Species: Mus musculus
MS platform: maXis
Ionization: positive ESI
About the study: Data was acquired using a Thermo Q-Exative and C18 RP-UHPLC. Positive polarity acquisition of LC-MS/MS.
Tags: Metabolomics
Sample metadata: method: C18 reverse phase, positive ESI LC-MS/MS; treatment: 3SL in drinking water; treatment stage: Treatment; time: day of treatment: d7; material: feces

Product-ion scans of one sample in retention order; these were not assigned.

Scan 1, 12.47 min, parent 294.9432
Peak m/z	Intensity
117.9621	100
115.9653	71
119.9573	27
133.9771	19
293.2050	14
229.9557	13
254.2907	12
158.9683	12
247.9743	11
161.0961	10
136.9753	10
172.1104	10
97.9581	10
135.1180	10
153.9384	10
211.9504	10
233.9927	9
169.0673	9
46.9589	8
200.1452	7
120.9585	7
90.9726	6

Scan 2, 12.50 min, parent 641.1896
Peak m/z	Intensity
641.1912	100
630.8824	17
417.7668	16
401.2613	15
373.2382	15
467.8332	15
350.2238	14
358.2382	14
479.3104	14
615.0839	13
628.4331	13
401.7553	13
482.3199	13
592.4003	13
327.2265	12
395.7649	12
235.0857	12
380.2353	12
440.1719	12
626.7896	12
553.3975	12
415.2594	12

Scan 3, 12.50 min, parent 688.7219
Peak m/z	Intensity
688.7162	100
681.6736	12
401.9186	11
686.1030	11
433.2755	11
677.7036	11
87.0826	11
498.3149	11
685.4772	11
395.2542	10
469.3264	10
648.1155	10
439.2937	10
534.3710	10
541.8370	10
606.4175	10
666.8123	10
350.2387	9
439.7817	9
459.9591	9
387.9064	9
405.2774	9

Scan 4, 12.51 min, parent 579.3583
Peak m/z	Intensity
579.3589	100
343.2233	11
373.2409	10
327.2329	10
146.9167	8
201.8673	8
467.3174	8
444.1557	8
309.0187	7
275.0271	7
311.1190	7
413.1838	7
86.9935	7
253.2076	7
202.2063	6
535.2997	6
188.0325	6
346.6799	6
405.1654	6
211.0011	6
253.0937	6
273.1774	6

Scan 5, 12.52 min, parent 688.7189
Peak m/z	Intensity
688.7201	100
533.8836	13
447.3038	13
523.6894	13
681.4330	12
677.5064	12
611.4208	11
373.2515	11
380.2737	11
410.2549	11
453.2978	11
367.7331	10
555.3676	10
408.7785	10
600.4202	10
569.3880	10
628.4049	10
228.9687	9
409.2680	9
424.2753	9
552.3619	9
351.2213	9

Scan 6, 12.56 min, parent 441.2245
Peak m/z	Intensity
327.2317	100
328.2361	21
439.4967	18
373.2423	17
195.9821	14
159.0111	13
251.0170	13
287.1114	13
373.1206	13
118.9640	13
247.1140	13
312.0911	13
244.1883	12
311.3049	12
351.2315	12
375.1124	12
236.0376	11
439.5294	11
197.0578	11
331.1740	11
274.1080	10
397.1819	10

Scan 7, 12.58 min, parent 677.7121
Peak m/z	Intensity
677.7133	100
473.1686	15
373.2379	14
663.7515	14
433.2780	14
205.1246	13
674.9794	13
314.1985	13
366.2407	13
473.1978	13
641.1857	13
474.3186	12
272.8425	12
614.4091	12
512.3524	12
515.1812	12
244.1760	11
313.2101	11
551.3653	11
674.2125	11
254.0531	11
424.1872	11

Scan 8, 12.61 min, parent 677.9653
Peak m/z	Intensity
677.9698	100
374.2381	43
415.2756	21
467.3115	21
671.4662	20
215.1362	20
663.4556	20
547.3671	19
583.8958	19
662.9524	18
527.0298	18
612.9299	18
366.2439	18
611.2885	18
252.9641	18
525.3455	18
577.3666	17
483.9918	17
488.7311	17
247.0266	16
516.6710	16
533.3617	16

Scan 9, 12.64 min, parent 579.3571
Peak m/z	Intensity
579.3555	100
373.2491	17
327.2271	14
158.0275	13
90.9783	12
343.2231	11
307.9538	11
107.9685	10
217.1119	10
556.8636	9
127.0368	9
456.8647	9
175.0464	9
401.2653	9
577.3810	9
232.0596	8
249.0272	8
184.8972	8
255.0711	8
139.0398	8
373.2270	8
445.1534	8

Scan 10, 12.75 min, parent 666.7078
Peak m/z	Intensity
666.7112	100
611.3968	16
163.0082	14
260.1412	14
226.9589	13
322.2021	12
494.3288	12
554.3875	12
477.3366	12
259.0522	12
468.2979	12
496.8292	12
537.3486	12
576.3851	12
359.2285	12
449.3031	12
592.4199	12
273.1446	11
303.1514	11
389.2456	11
330.2124	11
458.8045	11

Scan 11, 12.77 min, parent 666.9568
Peak m/z	Intensity
666.9625	100
613.9185	14
554.3748	13
381.7366	12
158.9649	11
410.2751	11
511.3612	11
378.9916	10
433.2816	10
583.4342	10
518.3530	10
648.7731	9
90.9826	9
436.3095	9
431.2912	9
612.9258	9
439.7820	9
397.2619	9
632.4608	8
589.6161	8
649.4315	8
372.2337	8

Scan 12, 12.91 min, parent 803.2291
Peak m/z	Intensity
803.2313	100
554.3840	12
409.7649	9
137.1101	7
163.0040	6
400.2619	6
784.2021	6
331.2061	6
783.5342	5
505.3367	5
769.4636	5
496.3318	5
612.4877	5
215.1651	5
516.8602	5
390.1056	5
291.2116	5
754.8541	5
215.0514	5
380.2581	5
408.2680	5
554.8771	5

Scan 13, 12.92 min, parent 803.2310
Peak m/z	Intensity
803.2321	100
467.8094	11
496.8483	11
322.7052	10
467.3127	10
409.2812	10
772.7986	9
447.2943	8
799.5026	8
380.2429	7
525.3577	7
632.9157	7
438.3052	7
371.2565	7
421.9378	7
797.5638	7
612.9196	7
583.4014	7
157.1040	7
244.1696	7
342.7820	7
497.3208	7

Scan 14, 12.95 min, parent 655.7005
Peak m/z	Intensity
655.6964	100
547.3806	16
417.2708	14
498.6604	14
407.1562	13
627.3317	12
629.9285	12
467.3185	12
165.0996	12
217.0824	12
223.8536	12
437.2817	12
184.8862	11
533.3738	11
246.9764	11
621.4225	11
215.1418	11
419.1165	11
359.2432	10
474.3222	10
504.3319	10
582.4023	10

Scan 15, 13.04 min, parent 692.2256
Peak m/z	Intensity
692.2225	100
466.2945	19
555.3673	17
655.9423	13
583.3931	12
655.7030	12
388.7834	12
108.0861	11
157.1089	11
619.3949	11
431.9435	10
489.3108	10
516.3451	10
229.1461	10
416.2759	10
538.3759	10
354.0808	10
606.9210	10
511.8421	10
554.3775	10
227.0474	9
330.2119	9

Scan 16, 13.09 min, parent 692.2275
Peak m/z	Intensity
692.2270	100
410.2715	25
371.2299	21
670.4572	21
648.1208	20
689.0067	20
354.9909	20
438.2764	19
157.1067	18
366.2330	18
410.9281	18
467.8141	18
83.9811	17
527.6827	16
682.8162	16
423.2581	16
612.9315	16
655.6888	16
526.8428	15
497.3478	15
351.2174	15
489.9934	15

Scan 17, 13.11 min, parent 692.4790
Peak m/z	Intensity
692.4757	100
345.2116	21
689.1989	19
554.3839	19
570.3655	17
233.8222	17
644.4508	17
403.2665	16
684.0418	16
380.2465	16
416.3130	16
158.1248	16
612.9454	16
383.2840	15
438.3060	15
518.3212	15
279.1832	15
351.2324	15
644.2742	15
400.0910	15
496.8241	15
526.3389	15

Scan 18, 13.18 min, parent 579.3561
Peak m/z	Intensity
579.3544	100
373.2434	23
327.2337	20
152.9900	11
241.0499	11
459.4856	10
373.0281	10
473.7898	10
538.2977	10
245.0805	10
528.7559	10
174.0928	9
225.0061	9
184.1031	9
305.1342	9
414.2914	9
205.0458	9
232.9991	9
255.0598	9
402.1136	9
443.1403	9
300.9847	8

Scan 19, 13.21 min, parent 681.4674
Peak m/z	Intensity
681.4664	100
468.8050	40
371.2524	33
620.4592	33
453.3018	30
555.3628	30
215.1418	29
582.3926	28
117.0936	28
313.1981	28
346.2096	27
513.1744	27
510.3187	27
376.2448	26
552.3685	26
263.0153	26
421.1378	25
221.0014	24
340.9879	24
612.4401	24
634.0966	24
312.0908	23

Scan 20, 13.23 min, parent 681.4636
Peak m/z	Intensity
681.4736	100
255.1594	26
408.2654	20
641.4558	19
562.3599	19
162.9937	18
345.0450	18
627.9135	18
317.0868	18
430.2673	18
443.1540	18
177.1234	17
255.0356	17
672.4645	17
191.1279	17
351.2506	17
357.8913	17
494.6546	17
294.9345	16
521.6797	16
663.4526	16
554.3787	16

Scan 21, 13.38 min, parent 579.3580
Peak m/z	Intensity
579.3558	100
369.1792	11
164.9259	11
354.2904	11
196.0181	10
202.0083	10
254.1033	10
330.2445	10
175.0015	10
360.0990	10
337.1041	9
158.9608	9
207.0890	9
425.1656	9
287.1212	9
415.3238	8
558.4450	8
243.0682	8
141.0558	8
352.8363	8
377.1828	8
488.1463	8

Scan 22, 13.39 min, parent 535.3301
Peak m/z	Intensity
535.3327	100
300.0369	30
312.9573	17
243.0896	16
163.0396	15
375.7399	13
520.4052	13
437.2193	13
449.2145	13
283.0664	12
161.9853	12
207.9252	12
184.8909	12
426.8068	11
315.1890	11
397.1974	11
445.2578	11
391.0682	11
464.3220	11
140.0424	11
150.8582	11
355.0204	11

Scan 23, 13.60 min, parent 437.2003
Peak m/z	Intensity
437.1973	100
95.0890	20
90.9801	19
263.0475	18
298.9705	17
241.0174	16
255.0640	16
163.9980	16
308.2047	16
269.0365	16
195.1396	15
338.2513	15
80.0280	15
394.6580	15
235.0245	14
395.2269	14
203.0495	14
231.0974	14
333.1193	14
335.1288	14
435.3306	14
242.0401	13

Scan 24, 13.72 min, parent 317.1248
Peak m/z	Intensity
317.1226	100
133.9351	27
135.9266	27
315.1983	15
290.1101	14
263.2087	13
269.1994	13
148.9718	12
300.1333	12
197.1190	11
136.9402	11
235.8541	10
186.1072	10
251.8664	10
128.9687	9
269.8783	9
153.9406	8
245.1022	8
233.8523	8
315.1735	7
216.9944	7
222.0428	7

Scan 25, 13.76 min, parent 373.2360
Peak m/z	Intensity
327.2298	100
371.2235	14
310.1096	13
326.2203	12
331.1916	12
215.1330	11
224.1364	11
276.9783	11
187.1175	11
327.1808	11
221.0043	10
325.2188	10
297.1753	10
329.0750	10
202.1382	10
118.0614	10
190.0358	10
234.0866	9
255.1025	9
273.1146	9
109.0244	9
369.2937	9
